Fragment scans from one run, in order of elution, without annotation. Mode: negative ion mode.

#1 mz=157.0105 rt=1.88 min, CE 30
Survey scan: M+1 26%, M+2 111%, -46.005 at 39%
157.0114;2 | 138.9138;4 | 128.8989;2 | 100.0068;2 | 96.9682;14 | 89.0232;100 | 78.9574;2

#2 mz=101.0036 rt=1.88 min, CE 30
101.0037;100 | 90.6637;10 | 82.8438;10 | 82.6767;10 | 77.9836;9 | 70.1439;11 | 66.5663;11

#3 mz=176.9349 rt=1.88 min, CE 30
176.9346;52 | 175.0039;3 | 158.9247;36 | 146.0259;7 | 133.0291;3 | 101.0035;17 | 100.0077;3 | 78.9574;100

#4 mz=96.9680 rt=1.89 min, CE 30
79.9557;2 | 78.9574;100

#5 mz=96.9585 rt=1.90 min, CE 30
96.9583;52 | 79.9555;2 | 78.9574;100

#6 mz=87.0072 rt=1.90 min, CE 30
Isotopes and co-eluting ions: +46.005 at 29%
87.0074;100 | 82.0655;11 | 80.7956;12 | 70.7637;43 | 58.1984;11

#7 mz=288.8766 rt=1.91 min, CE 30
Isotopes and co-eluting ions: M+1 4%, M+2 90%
288.8748;2 | 252.8981;2 | 230.0659;3 | 212.0554;2 | 208.9099;3 | 200.0542;54 | 195.0766;2 | 170.0435;6 | 160.8403;100 | 157.8621;10 | 128.0344;89 | 125.8717;6 | 101.0225;2

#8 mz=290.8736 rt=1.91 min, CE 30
230.0654;2 | 212.0556;2 | 201.0595;6 | 200.0569;50 | 170.0460;6 | 162.8379;45 | 159.8577;2 | 129.0380;6 | 128.0344;100 | 101.0228;2

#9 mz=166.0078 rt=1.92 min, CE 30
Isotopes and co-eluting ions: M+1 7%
129.0378;9 | 128.0344;100 | 96.9683;2 | 69.9303;7

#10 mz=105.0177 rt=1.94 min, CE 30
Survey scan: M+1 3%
105.0179;100 | 75.0074;16 | 72.9917;61 | 59.0126;18 | 51.9402;4

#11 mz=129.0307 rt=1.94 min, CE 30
115.6157;14 | 69.6561;100 | 59.7586;12 | 52.8616;12

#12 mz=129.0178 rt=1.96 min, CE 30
115.1337;94 | 112.0610;90 | 77.9836;88 | 68.9567;100

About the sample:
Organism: Homo sapiens
Instrument: Agilent 6545 QTOF
Extract: 80% methanol
Material: breast cancer cells
Strain: MDA-MB-231
Genotype: control (empty vector)
Sample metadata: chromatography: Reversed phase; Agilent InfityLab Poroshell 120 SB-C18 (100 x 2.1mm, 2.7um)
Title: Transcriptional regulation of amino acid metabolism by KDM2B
